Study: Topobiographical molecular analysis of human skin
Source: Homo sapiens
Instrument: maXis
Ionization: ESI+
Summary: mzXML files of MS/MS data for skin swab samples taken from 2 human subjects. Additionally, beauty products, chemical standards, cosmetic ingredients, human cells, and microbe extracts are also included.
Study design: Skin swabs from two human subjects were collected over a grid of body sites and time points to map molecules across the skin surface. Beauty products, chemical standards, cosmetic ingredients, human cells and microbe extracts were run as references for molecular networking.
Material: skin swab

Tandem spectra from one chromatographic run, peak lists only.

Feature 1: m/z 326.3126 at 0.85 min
95.089 [6]
97.103 [5]
139.112 [5]
149.133 [6]
167.139 [6]
177.168 [5]
181.165 [6]
201.183 [6]
218.877 [6]
229.211 [8]
233.224 [6]
247.244 [5]
265.257 [7]
267.263 [13]
285.279 [100]
285.322 [6]
286.281 [35]
302.855 [6]
303.286 [27]
326.311 [7]

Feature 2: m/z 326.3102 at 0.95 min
93.068 [3]
95.085 [8]
107.083 [3]
109.101 [3]
111.119 [3]
112.126 [3]
115.117 [4]
123.112 [4]
131.109 [4]
137.131 [4]
139.114 [6]
141.161 [4]
153.125 [6]
167.072 [4]
171.136 [5]
174.161 [4]
183.218 [5]
201.183 [6]
215.192 [3]
237.885 [3]
250.265 [3]
267.266 [17]
285.278 [100]
286.281 [12]
287.278 [4]
303.289 [24]
304.291 [11]
305.299 [4]

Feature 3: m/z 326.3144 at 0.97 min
97.101 [9]
109.101 [5]
111.116 [6]
123.116 [3]
125.131 [12]
141.164 [6]
153.162 [6]
159.140 [6]
163.149 [5]
168.179 [6]
174.151 [5]
177.162 [6]
181.163 [6]
196.023 [5]
224.215 [5]
247.233 [6]
249.258 [8]
267.266 [14]
268.275 [4]
283.264 [5]
285.278 [100]
286.279 [19]
287.024 [5]
303.287 [16]
304.294 [6]

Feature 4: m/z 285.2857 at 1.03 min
87.043 [23]
95.084 [42]
103.074 [100]
111.078 [23]
115.078 [27]
117.088 [21]
121.101 [21]
123.114 [26]
125.133 [24]
127.107 [23]
131.106 [40]
139.111 [21]
143.106 [24]
145.096 [21]
145.122 [34]
149.131 [42]
163.144 [21]
167.140 [34]
173.150 [66]
181.154 [28]
191.178 [22]
201.180 [28]
205.182 [24]
228.886 [22]
229.212 [22]
243.223 [22]
248.237 [23]
261.246 [21]

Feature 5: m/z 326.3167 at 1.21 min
97.063 [4]
103.075 [4]
109.101 [8]
111.118 [5]
123.115 [9]
129.078 [4]
152.151 [4]
167.144 [4]
170.972 [4]
181.157 [4]
185.152 [4]
192.054 [4]
200.077 [5]
205.231 [5]
223.213 [4]
229.214 [15]
249.261 [5]
261.031 [4]
267.269 [28]
268.276 [5]
279.914 [4]
285.277 [100]
286.280 [22]
287.280 [6]
287.907 [4]
303.288 [27]
304.298 [4]
317.309 [4]

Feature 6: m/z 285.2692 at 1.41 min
95.084 [24]
97.109 [31]
103.074 [100]
107.081 [26]
108.092 [26]
109.101 [28]
111.081 [24]
113.061 [29]
123.122 [27]
125.093 [34]
126.096 [24]
135.115 [74]
139.105 [30]
139.138 [30]
149.131 [24]
159.137 [24]
195.176 [26]
201.185 [42]
206.197 [26]
207.880 [24]
229.216 [28]
241.212 [24]
243.234 [42]
247.239 [40]
261.931 [31]
262.962 [24]
266.253 [24]
283.259 [27]

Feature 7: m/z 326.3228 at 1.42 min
95.083 [16]
97.100 [8]
123.116 [11]
167.175 [8]
191.185 [6]
195.050 [8]
201.187 [7]
249.253 [5]
267.268 [18]
268.284 [6]
285.168 [7]
285.279 [100]
286.284 [13]
287.275 [6]
303.239 [7]
303.290 [25]
304.296 [10]
306.951 [6]
317.295 [6]
324.167 [7]

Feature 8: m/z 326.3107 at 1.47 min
97.094 [5]
103.081 [8]
109.099 [6]
111.116 [9]
135.116 [6]
165.158 [6]
199.170 [6]
201.183 [8]
247.233 [5]
248.240 [7]
267.264 [13]
285.279 [100]
285.330 [7]
286.280 [23]
287.034 [6]
302.914 [6]
303.288 [25]
304.289 [9]

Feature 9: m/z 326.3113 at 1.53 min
96.086 [6]
97.096 [7]
109.101 [4]
127.147 [5]
135.113 [8]
137.135 [7]
139.112 [6]
181.165 [6]
201.184 [7]
215.193 [4]
216.205 [6]
247.248 [6]
248.250 [11]
249.255 [5]
267.265 [10]
268.268 [6]
285.277 [100]
286.281 [23]
287.288 [4]
303.288 [16]
304.284 [6]

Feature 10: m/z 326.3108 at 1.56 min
95.082 [6]
103.074 [5]
111.077 [5]
121.100 [6]
123.111 [7]
125.098 [7]
139.117 [6]
155.187 [6]
178.982 [7]
181.157 [7]
187.843 [10]
208.999 [7]
248.244 [8]
250.256 [14]
256.882 [8]
265.250 [7]
267.271 [13]
268.269 [6]
285.278 [100]
286.282 [22]
287.283 [6]
303.289 [16]
304.289 [24]

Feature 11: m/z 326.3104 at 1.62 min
83.090 [7]
97.095 [7]
103.020 [7]
109.101 [7]
112.118 [7]
117.092 [11]
123.120 [8]
131.108 [7]
153.124 [7]
155.064 [7]
163.143 [7]
177.166 [8]
197.082 [7]
201.203 [7]
205.171 [8]
209.195 [6]
215.195 [7]
255.224 [7]
262.009 [8]
267.263 [17]
268.273 [15]
285.278 [100]
286.281 [29]
299.185 [7]
303.287 [50]
304.119 [8]
304.290 [9]
324.163 [7]

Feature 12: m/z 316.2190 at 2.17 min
102.088 [8]
105.032 [9]
112.084 [4]
132.929 [4]
137.133 [5]
149.059 [13]
151.062 [4]
171.098 [100]
172.095 [5]

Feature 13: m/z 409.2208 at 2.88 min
111.011 [9]
113.029 [7]
129.022 [17]
131.039 [13]
147.032 [11]
149.050 [14]
157.054 [4]
158.057 [4]
165.044 [8]
165.897 [4]
175.063 [15]
185.112 [5]
189.082 [4]
193.075 [4]
201.077 [4]
219.083 [11]
237.098 [4]
247.084 [100]
248.085 [10]
250.029 [4]
255.088 [5]
264.092 [4]
265.094 [41]
266.098 [6]
268.095 [5]
363.201 [7]
364.207 [7]
407.171 [4]

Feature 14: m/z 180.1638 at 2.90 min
89.061 [6]
101.095 [23]
107.070 [54]
108.076 [4]
109.072 [6]
113.019 [4]
116.991 [4]
119.053 [8]
126.043 [15]
128.058 [7]
129.022 [6]
131.037 [5]
132.058 [7]
135.045 [4]
137.091 [4]
145.018 [8]
145.124 [7]
147.025 [4]
150.049 [4]
154.074 [51]
157.053 [6]
160.094 [4]
163.027 [17]
163.133 [100]
164.028 [4]
164.137 [8]
165.136 [5]
175.064 [8]

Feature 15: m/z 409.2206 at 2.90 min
113.028 [20]
117.092 [4]
129.021 [14]
131.038 [12]
145.022 [5]
147.032 [13]
157.054 [9]
165.037 [4]
167.060 [7]
175.065 [16]
176.074 [5]
193.073 [8]
195.103 [4]
201.074 [5]
211.924 [5]
219.091 [8]
222.018 [4]
247.083 [100]
248.090 [5]
255.087 [4]
259.063 [5]
265.096 [29]
266.099 [6]
271.117 [4]
282.042 [5]
362.093 [4]
363.205 [12]
364.216 [4]

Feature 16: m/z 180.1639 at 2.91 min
100.991 [5]
101.096 [11]
107.070 [63]
108.072 [8]
108.997 [4]
113.031 [4]
119.056 [7]
126.044 [8]
128.061 [7]
131.040 [12]
132.059 [4]
134.974 [5]
141.065 [5]
145.018 [14]
146.123 [5]
147.032 [8]
149.044 [4]
154.075 [24]
157.051 [11]
160.128 [5]
163.028 [21]
163.134 [100]
164.136 [10]
165.133 [3]
169.093 [4]
175.064 [3]

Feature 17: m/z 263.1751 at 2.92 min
124.996 [5]
126.052 [5]
129.002 [4]
132.043 [5]
132.958 [7]
145.016 [5]
146.017 [5]
148.955 [4]
149.048 [7]
154.072 [11]
175.060 [6]
182.105 [100]
183.103 [5]
184.101 [6]
193.074 [6]
201.079 [15]
205.991 [5]
207.095 [4]
217.048 [9]
219.090 [18]
224.003 [4]
232.036 [7]
233.071 [4]
235.062 [18]
241.088 [4]
245.230 [4]
247.084 [5]
251.082 [5]

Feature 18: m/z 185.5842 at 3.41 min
97.048 [20]
111.045 [18]
112.048 [18]
114.954 [17]
139.009 [17]
141.021 [19]
145.106 [49]
146.104 [18]
147.043 [21]
157.076 [21]
159.026 [13]
159.068 [16]
163.118 [17]
163.937 [18]
164.115 [35]
165.066 [18]
174.072 [91]
176.917 [20]
181.127 [19]
183.077 [100]

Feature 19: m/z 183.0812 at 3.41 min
109.105 [24]
111.045 [58]
118.947 [28]
123.012 [28]
129.017 [24]
137.098 [28]
138.043 [38]
141.020 [69]
141.956 [78]
146.034 [38]
147.045 [27]
156.068 [28]
156.135 [69]
157.016 [24]
159.032 [47]
159.056 [100]
159.979 [31]
164.132 [46]
165.069 [29]
165.089 [22]
170.059 [29]
174.070 [54]
181.090 [27]
181.119 [23]

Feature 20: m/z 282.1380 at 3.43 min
97.102 [6]
125.093 [6]
133.098 [6]
135.115 [6]
149.130 [5]
163.148 [8]
186.907 [6]
220.043 [8]
223.093 [100]
224.095 [28]
245.219 [7]
260.999 [6]
261.060 [6]

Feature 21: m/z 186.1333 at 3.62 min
91.961 [40]
113.963 [40]
143.962 [38]
144.933 [37]
144.950 [42]
145.104 [100]
163.115 [98]
164.120 [48]
179.949 [40]
179.986 [37]

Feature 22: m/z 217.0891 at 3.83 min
105.031 [49]
175.017 [56]
197.012 [90]
201.110 [100]
201.994 [59]

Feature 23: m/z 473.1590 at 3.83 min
105.032 [8]
160.992 [21]
178.999 [20]
180.005 [4]
197.012 [18]
198.011 [4]
215.021 [20]
244.011 [4]
279.054 [52]
280.055 [9]
296.052 [9]
297.064 [100]
298.069 [15]
301.055 [4]
315.077 [16]
318.082 [5]
329.039 [5]
427.138 [3]
445.129 [5]

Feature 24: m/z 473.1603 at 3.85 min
117.000 [10]
123.041 [4]
160.991 [17]
177.088 [4]
179.000 [19]
197.011 [10]
198.014 [5]
209.007 [3]
214.959 [5]
215.021 [9]
279.053 [37]
280.055 [4]
283.050 [7]
288.818 [4]
297.064 [100]
298.067 [23]
299.063 [7]
300.073 [4]
308.161 [4]
309.951 [4]
315.072 [12]
320.064 [4]
329.093 [4]
357.108 [4]
373.097 [4]
373.185 [4]
438.097 [4]
445.154 [6]

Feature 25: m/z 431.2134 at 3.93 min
105.032 [5]
125.056 [7]
155.981 [7]
198.956 [6]
215.160 [7]
217.083 [21]
227.125 [68]
228.128 [10]
237.110 [100]
238.117 [5]
269.130 [6]
393.026 [7]

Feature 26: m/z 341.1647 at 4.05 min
103.075 [15]
105.031 [30]
143.106 [14]
163.075 [100]
208.993 [13]
220.961 [12]
225.996 [12]
234.044 [12]
248.009 [12]
253.060 [12]
259.091 [12]
267.040 [21]
276.059 [11]
280.056 [15]
281.059 [11]
282.248 [19]
289.891 [11]
289.970 [12]
291.077 [11]
295.086 [11]
298.074 [12]
299.067 [16]
301.107 [12]
302.049 [15]
314.158 [12]
323.232 [16]
339.111 [36]
339.217 [18]

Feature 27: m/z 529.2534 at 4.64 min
129.019 [58]
211.068 [64]
215.055 [61]
239.052 [64]
318.014 [53]
360.113 [53]
439.164 [61]
439.651 [53]
441.183 [42]
493.697 [56]
527.286 [100]

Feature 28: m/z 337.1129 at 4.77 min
97.988 [28]
105.032 [82]
167.900 [34]
177.089 [100]
201.113 [26]
217.071 [30]
237.089 [17]
257.066 [26]
279.051 [20]
289.001 [26]
297.054 [36]
334.998 [25]

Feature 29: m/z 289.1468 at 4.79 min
106.084 [100]
107.968 [64]
112.894 [58]
147.115 [58]
228.027 [58]
243.077 [58]
248.990 [56]
266.916 [58]
269.264 [92]

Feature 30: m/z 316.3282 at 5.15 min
105.034 [40]
147.011 [50]
149.056 [100]
196.853 [46]
255.291 [46]
